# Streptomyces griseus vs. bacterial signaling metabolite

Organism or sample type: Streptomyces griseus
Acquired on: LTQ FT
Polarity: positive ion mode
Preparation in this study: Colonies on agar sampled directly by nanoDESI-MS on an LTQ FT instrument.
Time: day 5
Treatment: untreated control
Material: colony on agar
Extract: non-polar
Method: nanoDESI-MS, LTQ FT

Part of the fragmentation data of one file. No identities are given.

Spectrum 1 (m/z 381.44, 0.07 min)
118.1141 46
140.1426 5
250.9832 100
252.1251 9
253.1276 9
263.2609 25
267.2264 3
280.2069 5
321.0511 5
336.2372 7
337.3499 5
362.1790 18
363.2206 7
364.0965 19

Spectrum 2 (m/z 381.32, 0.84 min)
118.1096 29
140.1385 3
213.8704 3
250.9904 100
252.1235 7
253.1013 4
263.2356 17
266.1967 5
280.2335 5
336.2363 6
338.1369 2
362.1808 20
363.1661 20
364.0837 25

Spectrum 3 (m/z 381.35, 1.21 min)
118.1146 35
235.1971 8
251.1524 100
252.0840 28
253.1114 12
267.0184 15
280.1549 13
283.0421 7
320.0533 9
336.2796 11
353.1767 8
361.9893 16
363.1326 25
364.1433 45

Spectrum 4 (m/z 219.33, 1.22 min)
117.0440 10
120.0909 5
133.0481 10
138.1818 6
158.9134 29
170.1898 20
175.1839 57
176.1669 41
177.1111 50
190.1377 29
191.0936 14
200.1922 100

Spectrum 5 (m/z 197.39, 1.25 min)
138.1043 18
152.1613 18
153.1356 10
154.0842 100
156.0961 31
167.1287 10
168.0097 63
169.1511 36
170.1327 15
178.9424 18
180.0723 15
181.1254 50
182.1918 8
183.2120 15

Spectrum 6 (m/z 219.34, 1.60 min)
117.0552 20
129.1742 16
133.0632 31
158.9369 42
170.1622 22
173.1584 27
175.1103 30
176.1758 66
176.9166 21
188.0593 12
191.1903 14
200.0653 100
201.1404 52
202.0506 22

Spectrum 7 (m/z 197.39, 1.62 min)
138.1553 13
152.0840 11
154.0358 100
155.0495 15
156.0959 19
167.1812 13
168.1737 64
169.1111 30
170.1562 11
179.0982 14
180.0491 14
181.0445 35
182.1927 7
183.2339 9

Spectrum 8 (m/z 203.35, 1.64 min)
113.0658 26
120.0440 5
130.0934 8
143.0732 75
158.1449 23
159.1314 7
168.1089 14
173.0909 3
174.1379 5
175.0885 25
184.1203 35
185.0802 100
186.1544 48
187.1340 19

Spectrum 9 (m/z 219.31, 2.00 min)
74.0000 3
117.0683 17
133.0891 16
158.9921 19
165.9091 3
173.9091 3
175.1363 9
176.1256 88
177.1812 16
196.1818 3
200.1350 100
201.1246 52
202.0992 17
203.0021 11

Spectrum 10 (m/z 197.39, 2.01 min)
138.1191 14
152.0979 16
154.1819 65
155.1015 14
156.0970 17
167.0722 10
168.1472 100
169.1448 42
170.1703 23
179.0424 25
180.1837 19
181.1294 57
182.1285 10
183.1745 13

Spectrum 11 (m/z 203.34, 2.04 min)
74.0616 29
112.9934 11
116.0904 6
134.0883 7
143.0415 70
155.0498 6
158.0936 11
161.1387 8
161.9157 9
174.1471 11
184.1025 11
185.0282 100
186.1694 29
187.0016 12

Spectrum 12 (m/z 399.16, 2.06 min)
195.1021 2
250.0613 61
264.0784 3
266.0921 3
269.1876 3
270.0928 100
271.1239 13
298.1584 20
354.2391 5
380.1138 37
381.1777 24
382.0347 22
382.9161 2
389.7704 3

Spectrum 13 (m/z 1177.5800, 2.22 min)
467.4048 7
589.5935 9
591.6364 3
607.3829 100
608.3829 38
808.2253 7
1104.2727 3
1113.5455 3
1150.5851 7
1154.6364 4
1155.7817 10

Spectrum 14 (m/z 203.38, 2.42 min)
74.0957 41
113.1024 24
116.1282 5
140.0000 2
142.9115 61
144.0493 8
158.1386 35
160.1367 5
168.1422 5
174.1001 10
184.1915 30
185.0748 100
186.1155 41
187.1829 7

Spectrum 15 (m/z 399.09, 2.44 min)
206.9880 5
250.1693 38
269.1902 3
270.1925 100
298.1956 16
301.0327 4
380.2102 31
381.2085 30
382.0998 23

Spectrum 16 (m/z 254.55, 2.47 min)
194.1068 94
195.0638 100
196.0902 12
212.1290 7
220.0630 6
236.1852 2
237.0653 87
238.1236 10

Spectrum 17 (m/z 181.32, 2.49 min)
118.9398 100
125.1138 4
136.0249 7
137.0902 13
140.0283 4
152.0363 2
153.0646 10
154.1200 10
155.1662 3
163.1058 11
165.1363 11
167.0894 5

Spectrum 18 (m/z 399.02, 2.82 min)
130.1377 2
240.2657 3
250.1076 39
269.1476 8
270.0468 100
298.1095 9
380.2800 35
381.1462 26
382.0139 28
383.0454 2

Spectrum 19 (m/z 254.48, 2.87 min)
194.1279 93
195.0585 100
196.1841 10
209.0984 3
212.1500 7
220.1425 6
236.1495 4
237.1222 85
238.1090 14

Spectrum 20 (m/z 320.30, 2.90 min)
140.0501 100
159.0052 3
190.0651 13
191.1090 7
192.0476 27
204.1349 10
261.1457 3
291.0476 2
301.1589 26
302.0731 12
303.0789 30
304.1630 6

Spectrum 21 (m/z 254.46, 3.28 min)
194.1089 89
195.1013 100
196.0386 9
209.1453 4
212.1382 7
220.1369 6
236.1419 4
237.0595 86
238.0965 10

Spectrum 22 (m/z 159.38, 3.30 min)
99.0378 9
100.0973 5
112.0137 10
112.9824 100
114.0088 57
115.1033 6
117.0400 17
130.0998 2
131.1554 3
132.0930 5
141.1141 3
143.1640 2

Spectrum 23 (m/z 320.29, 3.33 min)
140.0538 100
158.9625 5
189.9796 20
191.0765 16
192.0792 39
201.0454 4
204.1037 15
261.2151 4
275.2733 2
301.1475 32
302.0686 18
303.0637 33
304.1880 8

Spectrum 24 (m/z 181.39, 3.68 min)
97.0997 4
112.1476 3
118.9981 100
120.0834 7
136.1640 9
137.0892 11
149.0822 3
153.1140 8
154.0887 14
161.9829 5
162.9655 8
164.1535 4
165.0493 13
167.1349 3

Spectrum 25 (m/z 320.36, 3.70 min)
140.0243 100
159.0183 4
190.0110 14
191.1432 11
192.0424 22
204.0720 9
261.0900 6
301.0041 19
302.1331 12
303.0200 30
304.2328 5

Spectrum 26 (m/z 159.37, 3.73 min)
99.0348 9
100.0912 5
111.9787 11
113.0011 100
113.9745 58
115.1506 5
117.0146 19
131.1407 4
132.1233 4
141.1328 3

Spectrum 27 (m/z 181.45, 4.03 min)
118.9946 100
120.0935 5
125.0617 4
136.1333 5
137.0482 16
140.0920 4
149.1238 6
153.1315 9
154.0859 11
162.1229 2
163.0941 10
164.1470 4
165.0684 12
167.1340 4

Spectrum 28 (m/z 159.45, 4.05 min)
99.1035 6
99.9940 6
112.0298 10
113.0467 100
114.0224 29
115.0753 5
117.0652 18
131.0722 4
132.0724 4
141.0577 3
143.1492 3

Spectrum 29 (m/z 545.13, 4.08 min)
202.9800 28
242.1764 16
359.2701 13
365.1654 24
397.0014 12
399.0960 15
413.0562 19
430.1114 33
501.1906 14
516.4556 12
526.1293 78
527.2344 100
528.3992 50
536.2620 12

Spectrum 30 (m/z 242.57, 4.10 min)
145.0571 37
146.0440 10
148.0546 11
160.1254 10
167.9893 21
172.1660 10
173.0794 19
184.0749 29
185.1425 17
186.1875 12
213.1801 16
214.0798 12
225.0783 100
226.1881 10

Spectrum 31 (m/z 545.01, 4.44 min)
203.0727 33
240.2263 10
365.1951 22
376.2679 15
382.7770 11
428.3669 15
447.3671 14
499.4062 9
501.3535 15
511.3221 9
525.4404 32
526.4410 65
527.3788 100
528.2910 50

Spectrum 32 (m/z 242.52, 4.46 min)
110.0413 13
134.0816 11
145.0763 29
147.0254 21
168.0698 22
172.1974 10
173.1759 11
184.1599 20
185.1644 20
186.1904 9
213.1962 17
214.1156 11
225.0009 100
226.2047 12

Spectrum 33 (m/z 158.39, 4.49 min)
74.0584 6
99.0347 7
100.1251 5
112.0270 19
112.9959 100
113.9753 44
115.1378 5
117.0226 11
130.0009 3
131.0276 3
132.0212 2
141.0255 3
142.0433 2

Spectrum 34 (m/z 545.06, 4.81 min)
203.0770 38
347.2766 15
414.0971 13
416.3702 18
428.2267 11
462.3599 16
484.1583 20
501.2521 39
502.3361 12
511.2742 15
525.3627 17
526.2630 78
527.3140 100
528.3400 31

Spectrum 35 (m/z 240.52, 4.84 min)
108.0303 31
145.1822 51
168.0659 17
170.1767 18
171.1065 34
182.1847 37
183.1993 17
184.0492 100
185.1661 16
198.0774 21
211.1480 33
212.1502 17
222.9973 67
225.1997 20

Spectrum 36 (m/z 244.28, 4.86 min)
114.0067 3
148.1814 3
156.0683 5
167.9526 37
168.9857 3
185.2226 6
186.1535 3
187.0920 3
214.2176 5
217.1618 7
225.0016 100
226.1422 33
227.1625 18
228.0837 4

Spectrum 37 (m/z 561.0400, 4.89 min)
219.1323 50
319.3210 39
440.2254 27
443.3546 30
444.4680 20
501.8587 16
517.1298 17
519.2272 17
527.2736 25
537.1151 94
538.2982 48
542.2769 52
543.2542 100
544.3693 54

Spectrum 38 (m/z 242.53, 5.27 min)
110.0357 14
134.1462 9
145.1363 18
147.0910 17
160.0946 8
168.0283 20
172.0368 10
173.0242 11
184.0262 18
185.0389 13
186.1550 9
213.2507 14
214.2214 9
225.0243 100

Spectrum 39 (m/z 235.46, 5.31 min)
110.1328 41
118.0343 71
132.1651 7
138.0213 11
149.0348 15
162.0514 46
163.1951 5
165.9857 100
190.0527 21
192.1484 5
207.0787 63
208.1730 8
217.1921 25
218.1402 8

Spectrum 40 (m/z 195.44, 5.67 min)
70.0957 4
98.0199 8
125.1037 16
153.1007 3
166.0861 11
167.0445 100
168.1094 11

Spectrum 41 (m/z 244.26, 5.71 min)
114.0442 4
147.0760 5
148.1933 4
156.0317 6
167.9145 30
172.1125 3
185.0960 10
214.1851 3
215.1109 5
217.1578 8
224.9989 100
226.1546 36
227.0360 16
228.1804 3

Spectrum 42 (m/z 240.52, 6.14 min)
108.1324 35
145.1462 62
147.1298 17
170.1027 23
171.2094 35
182.1958 29
183.1257 19
184.1372 100
185.1755 23
198.2275 24
210.2003 17
211.1879 50
212.1602 28
223.0661 79

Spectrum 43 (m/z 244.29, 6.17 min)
145.1891 2
147.1060 5
156.1503 5
167.9262 31
174.0502 3
184.1861 3
185.2113 6
198.1595 3
214.1690 5
215.1622 4
217.1800 13
224.9658 100
226.0557 35
227.1144 17

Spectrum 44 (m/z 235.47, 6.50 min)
110.0779 40
117.9967 56
138.0418 13
149.0022 10
162.0379 51
165.9948 100
167.1052 11
190.1213 19
191.1824 6
192.1566 8
207.1139 68
208.2165 6
217.1557 26
218.0561 11

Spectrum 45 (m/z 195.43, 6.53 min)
98.0436 5
125.1060 12
153.0232 3
166.1679 8
167.0858 100
168.1489 12

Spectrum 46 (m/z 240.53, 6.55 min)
108.1099 41
145.0596 67
146.1420 15
147.1005 19
171.1901 37
182.1367 30
183.1126 19
184.0577 100
185.1819 20
197.1192 17
211.0835 34
212.2430 27
222.9905 66
225.2374 18

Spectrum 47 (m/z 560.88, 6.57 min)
243.1521 34
319.2355 46
443.3854 26
445.1812 15
448.2606 14
516.5168 17
517.2668 21
527.4619 29
537.0491 18
541.1861 60
542.3016 100
543.2822 70
544.3809 41
551.2540 14

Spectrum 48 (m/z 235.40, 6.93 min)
110.0618 36
118.0573 47
138.0184 10
149.0439 11
162.0619 48
165.9675 100
167.0792 8
189.9731 19
191.1165 5
192.1063 5
207.1211 64
208.1992 9
217.1273 16
218.1187 11

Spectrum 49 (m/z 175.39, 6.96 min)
59.9759 41
116.0715 39
130.0217 27
131.1355 2
146.1454 3
157.0569 100
158.0383 74
159.1100 9

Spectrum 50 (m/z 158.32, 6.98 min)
99.0673 6
100.1007 3
111.1221 2
112.0066 18
112.9693 100
113.9833 39
115.1395 4
117.0055 13
130.1285 2
131.0627 2
141.1001 3
142.1032 2

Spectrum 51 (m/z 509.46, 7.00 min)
209.0529 7
295.1885 6
311.1410 4
329.1170 100
330.1927 11
364.1802 13
365.0456 5
445.2659 6
465.2162 3
475.1724 97
476.2718 21
490.3291 10
491.1261 66
492.2337 16

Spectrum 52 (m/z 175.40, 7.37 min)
60.0050 48
116.0467 38
129.9814 31
131.1682 3
146.1358 2
157.0322 100
158.0266 87
159.1230 10

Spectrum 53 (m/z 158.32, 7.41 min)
99.1023 6
112.0355 20
112.9817 100
114.0921 46
115.0655 4
117.1035 13
131.1424 2

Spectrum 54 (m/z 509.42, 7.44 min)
209.1004 4
295.2243 3
328.1305 2
329.1122 85
330.2603 22
364.2091 25
388.1324 2
449.1889 5
475.1829 100
476.2611 15
490.1322 3
491.1083 54
492.2609 13
493.1772 4

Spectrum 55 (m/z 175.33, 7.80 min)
60.0042 45
112.0849 2
116.0296 34
117.0896 2
130.1413 26
146.1188 3
157.0637 100
158.0296 83
159.1890 9

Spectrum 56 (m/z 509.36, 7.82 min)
208.9952 4
295.0908 6
311.1500 4
329.0696 97
330.2132 9
364.1988 14
445.2813 6
475.1835 100
476.2806 22
478.2007 5
490.1741 6
491.2141 56
492.1747 15
493.3986 3

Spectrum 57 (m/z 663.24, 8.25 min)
423.0380 16
437.1848 24
441.0278 100
442.1129 18
456.0363 8
475.0865 26
501.0023 11
533.1064 5
542.1890 6
573.0111 6
620.2426 7
644.0397 15
645.0211 37
646.1052 21

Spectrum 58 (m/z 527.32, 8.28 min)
347.1819 41
348.0565 8
365.1340 100
366.2276 10
406.1725 4
407.2908 7
467.1060 31
468.1626 8
482.1996 9
483.2770 5
484.2574 9
508.1655 19
509.2143 26
510.2113 31

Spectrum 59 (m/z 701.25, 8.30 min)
440.0000 3
456.8182 3
460.9951 10
479.0501 100
497.2727 3
569.0000 3
573.6947 8
626.3636 3
658.1818 3
682.1788 11
682.9143 12
684.4549 11
686.0000 3

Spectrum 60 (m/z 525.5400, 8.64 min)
265.1787 11
321.1861 14
339.1978 30
344.2085 18
367.1971 14
398.2832 16
410.4495 11
428.2373 12
429.2783 15
481.3659 20
482.3281 16
506.2219 49
507.3197 100
508.3229 73

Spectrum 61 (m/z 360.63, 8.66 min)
212.9147 6
214.0771 38
232.1839 5
238.1759 6
240.1547 100
241.1436 10
244.0028 6
245.1861 40
246.1902 9
272.2168 23
325.0465 79
341.2658 17
342.1962 30
343.1139 22

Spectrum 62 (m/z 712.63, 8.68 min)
369.1805 5
370.1633 9
564.2028 12
564.9932 9
571.4425 5
581.3149 4
591.2803 4
667.3145 59
668.3063 26
669.2962 100
670.4623 28
693.5433 4
694.3092 11
695.1331 16

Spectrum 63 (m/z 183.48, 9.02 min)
120.0802 19
124.9707 16
127.0008 9
136.1250 16
142.0452 8
143.0158 12
155.0977 75
156.0253 41
164.0879 10
165.0983 100
166.1766 67
167.1104 53
168.1956 31
169.0738 50

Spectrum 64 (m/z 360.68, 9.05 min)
214.0054 50
231.2707 9
240.1319 100
241.1899 22
245.1375 60
246.2141 9
270.2094 7
272.2104 17
316.0967 8
325.1526 98
341.2868 9
342.1844 18
343.1839 22
344.1356 7

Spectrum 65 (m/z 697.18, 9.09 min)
311.3083 4
313.2859 3
549.4313 100
550.4678 46
551.4890 48
651.2886 15
652.2558 6
653.3877 3
678.4742 19
679.4859 10
680.5316 5

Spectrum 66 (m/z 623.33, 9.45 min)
224.0896 4
323.2694 41
324.2180 6
406.2251 19
423.2394 73
424.3653 15
503.1725 4
506.4480 11
523.3231 100
524.4281 19
579.4260 8
604.4758 14
605.4390 19
606.4034 38

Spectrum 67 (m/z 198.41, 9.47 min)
138.1063 11
152.1559 4
153.1358 4
154.1165 100
155.1593 9
156.1637 6
157.1222 6
169.1655 18
179.2100 4
180.1062 18
181.1001 36
182.1980 5
183.2080 3
184.1769 4

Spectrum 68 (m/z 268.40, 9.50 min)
136.1260 7
140.0959 3
164.9344 100
166.0003 6
181.0259 17
203.1338 26
208.1724 3
208.9404 29
224.0092 54
225.1211 9
249.2015 7
250.0027 9
251.2575 10
252.1327 3

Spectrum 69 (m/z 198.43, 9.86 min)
138.0865 13
152.1086 5
154.0456 100
155.1740 11
156.0523 6
157.1137 3
169.0737 16
171.2201 2
179.0698 4
179.9795 17
180.9350 37
182.1853 4
183.1485 4
184.1033 4

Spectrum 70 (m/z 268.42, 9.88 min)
136.0860 6
140.1572 2
152.0436 2
164.9035 100
166.0560 7
180.9304 27
203.0764 17
204.1489 2
208.9501 34
223.9812 54
225.1841 5
249.1586 10
250.1649 8
251.1461 10

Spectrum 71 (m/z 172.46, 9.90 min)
127.0556 12
130.0731 100
131.0840 27
142.9578 5
144.1466 67
145.1031 24
154.0487 6
155.1420 13
156.1795 24
157.1422 28
158.1595 19

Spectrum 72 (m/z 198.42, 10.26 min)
138.1000 7
152.1841 3
154.0898 100
155.1462 13
156.1304 6
157.1943 3
169.1723 18
170.1356 8
179.1134 6
180.1249 13
181.0125 37
182.1361 4
183.1835 6
184.1470 6

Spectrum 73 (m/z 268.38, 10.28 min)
136.1100 5
164.9177 100
166.0438 5
181.0208 17
202.9845 18
204.1510 3
208.7616 35
209.9972 3
221.1499 3
224.0011 50
225.1543 6
249.1639 10
250.1196 9
251.1098 13

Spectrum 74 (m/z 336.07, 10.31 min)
118.1012 20
204.2295 10
207.0783 57
218.0909 5
245.1872 18
261.9950 20
264.3249 11
275.1381 20
292.2119 36
301.1818 5
317.1362 99
318.2561 72
319.1403 100
326.3246 11

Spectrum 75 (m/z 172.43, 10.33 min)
112.0475 3
130.1085 100
143.1570 17
144.1523 49
145.1381 12
154.1173 11
155.1288 11
156.1256 29
157.1417 27
158.1628 21

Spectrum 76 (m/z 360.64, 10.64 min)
118.0991 4
180.2014 7
214.0657 36
239.1139 3
240.1428 100
241.3013 11
245.1622 45
247.1832 3
270.1786 3
272.1414 11
324.8510 73
341.3247 7
342.2662 24
343.2043 21

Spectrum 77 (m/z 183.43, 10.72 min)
119.0999 10
120.1462 21
125.0000 3
127.0500 7
136.1417 6
137.0488 5
155.0827 51
165.0896 100
166.0251 66
167.1087 28
168.1304 17

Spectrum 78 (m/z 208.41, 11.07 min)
84.0837 16
115.0201 23
125.0381 45
129.0287 7
130.1744 4
149.0418 7
152.0990 13
153.0277 21
166.1030 7
166.9873 5
181.0474 58
189.9254 100
191.0147 22
192.0333 17

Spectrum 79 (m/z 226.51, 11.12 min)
96.0354 2
98.0947 5
129.1140 2
151.9562 21
184.1464 3
197.1176 4
198.1968 3
207.1582 4
207.9591 7
209.0311 100
210.1293 16
211.1705 3

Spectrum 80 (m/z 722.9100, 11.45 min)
270.1276 21
380.1634 100
542.1400 25
594.0449 12
603.2621 15
607.2269 11
608.3234 8
609.8734 8
623.4952 9
650.4994 10
703.3154 23
704.4194 23
705.2670 34
706.2789 16

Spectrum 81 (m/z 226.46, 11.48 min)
96.0944 2
98.0842 6
129.0772 3
152.1015 21
197.1875 5
198.1909 4
207.0861 7
208.0491 6
209.0121 100
210.0385 16
211.1741 4
212.2286 2

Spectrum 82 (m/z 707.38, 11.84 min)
364.1884 10
365.1861 100
456.3987 2
507.4141 5
556.4108 2
561.0433 4
592.5320 3
594.3199 2
607.4118 2
647.3777 4
663.0986 3
688.4266 11
689.3462 13
690.4516 2

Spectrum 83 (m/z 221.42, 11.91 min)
104.1403 5
117.0227 41
133.0242 21
159.1366 9
175.0020 8
176.1827 100
177.1563 47
178.0927 19
180.0616 40
193.1413 16
202.2027 18
203.1307 22
204.0871 66
205.2342 7

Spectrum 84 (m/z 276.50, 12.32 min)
118.0219 52
119.0491 5
150.1167 30
162.1316 5
188.1926 20
231.1588 7
232.2376 23
240.2255 3
247.1057 6
248.2013 10
257.2423 9
258.1483 100
259.1798 52
260.1765 7

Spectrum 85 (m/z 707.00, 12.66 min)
363.2271 11
364.2038 50
365.1901 100
502.9091 5
549.0909 5
579.4496 21
594.2501 30
595.5009 9
645.9567 10
658.6844 10
682.3154 10
687.4449 20
688.3364 50
690.2257 12

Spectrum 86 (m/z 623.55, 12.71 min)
223.2018 15
279.2800 7
323.2681 57
377.2708 5
406.2232 17
423.2918 89
424.3076 19
441.3963 7
506.3374 11
523.2841 100
524.4177 18
604.4971 21
605.3205 42
606.4885 60

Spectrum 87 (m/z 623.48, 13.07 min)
323.2114 44
423.2713 84
523.4230 100
524.5455 5
604.8640 10
606.4545 8

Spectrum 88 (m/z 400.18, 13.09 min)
238.2223 7
250.1634 100
251.2310 9
264.0000 3
270.2323 81
271.0022 35
272.1315 15
298.1368 58
299.2727 3
303.2727 3
339.2727 4
381.2797 14
382.0231 51
383.0909 4

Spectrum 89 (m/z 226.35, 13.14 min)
98.0966 8
152.0716 21
207.0968 12
208.1091 6
209.0588 100
210.1982 14

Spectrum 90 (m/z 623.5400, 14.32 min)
323.3215 67
324.3194 7
406.3176 7
423.3732 83
424.3239 9
442.4546 4
506.3221 8
523.4211 83
524.3593 22
547.5455 4
578.2728 4
604.4203 12
605.5506 100
606.4149 62

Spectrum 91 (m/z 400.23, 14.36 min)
250.2015 100
264.0909 2
270.1267 83
271.2304 15
272.0889 14
285.0909 2
298.1516 46
355.3217 5
365.3636 3
381.3062 27
382.2053 22
383.2246 6
384.0363 5
